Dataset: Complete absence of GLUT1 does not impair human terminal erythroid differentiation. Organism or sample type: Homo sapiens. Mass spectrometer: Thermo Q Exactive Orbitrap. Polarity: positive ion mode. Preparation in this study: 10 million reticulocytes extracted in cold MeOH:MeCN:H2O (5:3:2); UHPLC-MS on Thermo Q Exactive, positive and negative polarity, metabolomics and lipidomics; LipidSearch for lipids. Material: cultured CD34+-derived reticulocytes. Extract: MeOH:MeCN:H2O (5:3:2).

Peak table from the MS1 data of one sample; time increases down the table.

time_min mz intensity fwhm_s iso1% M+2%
0.49 113.0906 8.6e3 14 - -
0.49 195.1377 8.1e3 5 - -
0.50 183.1378 1.0e4 17 - -
0.51 297.1148 2.5e4 4 - -
0.51 265.1442 2.2e4 2 - -
0.51 221.1535 8.8e3 12 - -
0.52 293.1184 1.0e5 3 - -
0.52 90.0086 2.9e4 2 - -
0.52 103.0506 1.2e4 15 - -
0.53 102.6142 3.1e4 2 - -
0.53 77.0018 1.8e4 3 - -
0.53 138.9801 9.8e3 11 - -
0.53 71.5754 2.4e5 2 - -
0.53 186.1962 1.6e5 3 13 -
0.53 70.0659 1.4e5 4 - -
0.53 303.1473 1.2e5 3 - -
0.53 75.0924 9.2e4 4 - -
0.53 81.5213 6.0e4 4 - -
0.53 256.1339 5.5e4 3 - -
0.53 168.1468 4.6e4 1 - -
0.53 300.6449 1.8e4 2 - -
0.53 300.2751 1.6e4 2 - -
0.54 172.1806 2.7e5 3 13 -
0.54 141.1385 2.3e5 4 8 -
0.54 102.6172 2.1e5 4 - -
0.54 261.1686 9.2e4 2 - -
0.54 80.0886 6.9e4 3 - -
0.54 205.4377 5.2e4 2 - -
0.54 88.5097 4.3e4 4 - -
0.54 263.1659 3.9e4 2 - -
0.54 503.3179 3.7e4 3 - -
0.54 148.1716 2.4e4 2 - -
0.54 113.1094 2.2e4 3 - -
0.54 101.1078 2.1e4 3 - -
0.54 217.2385 1.4e4 1 - -
0.54 94.5457 1.4e5 1 - -
0.54 78.0815 1.4e5 4 - -
0.54 307.6526 1.1e5 2 27 -
0.54 65.0739 6.1e4 3 - -
0.54 91.5052 5.3e4 4 - -
0.54 187.6232 4.1e4 2 - -
0.54 331.0923 2.9e4 3 - -
0.55 385.1775 9.8e4 2 32 -
0.55 329.0951 4.3e4 3 - -
0.55 178.6180 3.8e4 2 - -
0.55 216.2200 3.4e4 3 - -
0.55 78.9997 3.3e4 3 - -
0.55 98.5945 3.2e4 2 - -
0.55 128.5710 2.9e4 3 - -
0.55 155.1541 2.8e4 3 - -
0.55 161.0294 2.5e4 2 - -
0.55 216.1374 1.8e4 1 - -
0.55 207.9851 1.7e4 2 - -
0.56 263.1462 2.7e5 2 26 -
0.56 123.0792 2.2e5 2 - -
0.56 298.1868 1.8e5 3 - -
0.56 141.0063 1.6e5 2 - -
0.56 243.6495 1.5e5 2 24 -
0.56 90.5075 1.5e5 4 - -
0.56 73.0656 1.3e5 2 - -
0.56 188.1154 1.3e5 3 22 -
0.56 214.1399 1.1e5 2 - -
0.56 117.9907 1.1e5 1 - -
0.56 343.1442 9.7e4 2 - -
0.56 229.0986 8.0e4 2 - -
0.56 94.5920 7.8e4 2 - -
0.56 143.0035 6.9e4 2 - -
0.56 162.4407 6.9e4 2 - -
0.56 91.5429 6.0e4 2 - -
0.56 86.0789 5.9e4 2 - -
0.56 127.0963 5.6e4 2 - -
0.56 91.0064 5.3e4 2 - -
0.56 119.9878 5.1e4 1 - -
0.56 231.9705 4.9e4 1 - -
0.56 179.9904 4.7e4 2 - -
0.56 165.1127 4.6e4 2 - -
0.56 115.1232 4.4e4 3 - -
0.56 65.0120 4.4e4 2 - -
0.56 156.0139 3.7e4 2 - -
0.56 88.9909 3.6e4 1 - -
0.56 232.9223 3.3e4 2 - -
0.56 122.6048 2.9e4 2 - -
0.56 221.9305 2.9e4 1 - -
0.56 94.5461 2.8e5 2 - -
0.56 132.0767 2.3e5 2 - -
0.56 182.9622 2.1e5 2 - -
0.56 68.9830 2.0e5 2 - -
0.56 124.0245 2.0e5 2 - -
0.56 218.9834 1.9e5 2 - -
0.56 86.9933 1.8e5 2 - -
0.56 71.5316 1.8e5 2 - -
0.56 265.0151 1.8e5 2 22 -
0.56 94.5473 1.5e5 2 - -
0.56 142.0348 1.4e5 2 - -
0.56 158.1650 1.4e5 4 - -
0.56 124.0412 1.3e5 2 - -
0.56 75.0330 1.2e5 2 - -
0.56 305.1477 1.2e5 1 - -
0.56 268.9475 1.1e5 2 - -
0.56 255.9386 9.1e4 2 - -
0.56 86.0970 8.1e4 3 - -
0.56 91.0147 7.9e4 2 - -
0.56 159.0137 7.3e4 1 - -
0.56 165.0507 7.1e4 2 - -
0.56 66.0197 6.6e4 2 - -
0.56 118.0351 6.4e4 2 - -
0.56 286.9579 6.3e4 1 - -
0.56 234.1809 6.2e4 2 - -
0.56 184.9600 6.1e4 2 - -
0.56 98.0969 6.0e4 4 - -
0.56 89.1079 5.9e4 3 - -
0.56 89.5455 5.8e4 2 - -
0.56 144.9567 5.7e4 2 - -
0.56 169.0456 5.6e4 1 - -
0.56 183.9628 5.4e4 1 - -
0.56 244.9465 5.2e4 2 - -
0.56 80.0351 5.1e4 2 - -
0.56 105.0037 4.9e4 1 - -
0.56 80.5404 4.7e4 2 - -
0.56 150.0989 4.6e4 2 - -
0.56 136.0243 4.6e4 2 - -
0.56 270.9448 4.5e4 1 - -
0.56 221.1241 4.2e4 2 - -
0.56 297.1345 4.0e4 1 - -
0.56 119.0141 3.9e4 2 - -
0.56 116.9622 3.8e4 2 - -
0.56 69.9838 3.3e4 2 - -
0.56 99.6023 3.3e4 2 - -
0.56 193.1083 3.2e4 2 - -
0.56 308.0906 3.2e4 2 - -
0.56 258.1444 3.0e4 2 - -
0.56 215.9931 1.6e4 2 - -
0.57 127.1230 1.2e5 4 - -
0.57 139.0977 1.1e5 2 - -
0.57 112.0508 9.4e4 2 - -
0.57 339.1846 7.4e4 2 - -
0.57 188.1754 6.8e4 4 - -
0.57 183.1489 6.5e4 2 - -
0.57 198.1961 6.4e4 4 - -
0.57 246.1192 4.0e4 2 - -
0.57 227.2226 3.5e4 2 - -
0.57 133.0971 2.6e5 2 - -
0.57 116.0708 2.6e5 2 - -
0.57 318.9369 2.5e5 1 - -
0.57 229.1544 2.4e5 4 - -
0.57 250.9495 1.5e5 1 - -
0.57 168.1469 1.3e5 1 - -
0.57 268.9599 1.3e5 2 - -
0.57 246.2364 6.4e4 3 - -
0.57 117.1025 6.3e4 3 - -
0.57 115.0868 6.2e4 2 - -
0.57 157.0800 6.0e4 2 - -
0.57 231.2177 4.7e4 4 - -
0.57 67.0551 3.3e4 3 - -
0.58 356.9050 2.5e5 2 - -
0.58 440.8664 2.1e5 1 - -
0.58 476.9057 1.7e5 2 - -
0.58 628.8539 1.5e5 2 - -
0.58 560.8671 1.5e5 2 - -
0.58 320.8658 1.2e5 1 - -
0.58 576.8411 1.1e5 1 - -
0.58 644.8281 1.1e5 1 - -
0.58 696.8419 1.0e5 2 - -
0.58 220.9303 9.9e4 1 - -
0.58 213.0899 3.8e4 1 - -
0.58 492.8796 2.0e5 1 - -
0.58 169.0945 1.7e5 2 - -
0.58 177.0608 1.5e5 2 - -
0.58 236.9045 1.3e5 1 - -
0.58 456.8404 7.0e4 1 - -
0.58 213.2072 6.9e4 4 - -
0.58 336.0146 5.5e4 1 - -
0.58 322.8634 4.8e4 1 - -
0.59 200.0403 2.1e5 2 - -
0.59 668.8215 1.7e5 1 - -
0.59 178.0584 1.6e5 4 - -
0.59 207.0503 1.6e5 2 - -
0.59 752.7827 1.5e5 1 - -
0.59 195.0797 9.0e4 4 - -
0.59 760.8178 7.4e4 1 - -
0.59 193.0347 6.4e4 2 - -
0.59 828.8047 5.8e4 1 - -
0.59 223.0243 4.7e4 1 - -
0.60 548.8201 2.6e5 1 - -
0.60 208.8837 2.5e5 1 - -
0.60 623.0060 2.5e5 1 - -
0.60 782.7321 2.4e5 1 - -
0.60 292.8446 2.4e5 1 - -
0.60 706.9665 2.3e5 1 - -
0.60 344.8579 2.3e5 1 - -
0.60 328.8839 2.1e5 1 - -
0.60 632.7820 1.6e5 1 - -
0.60 496.8066 1.6e5 1 - -
0.60 850.7194 1.6e5 1 - -
0.60 670.9277 1.6e5 1 - -
0.60 722.9406 1.5e5 1 - -
0.60 216.0143 1.5e5 3 - -
0.60 358.8336 1.5e5 1 - -
0.60 700.7691 1.5e5 1 - -
0.60 768.7560 1.4e5 1 - -
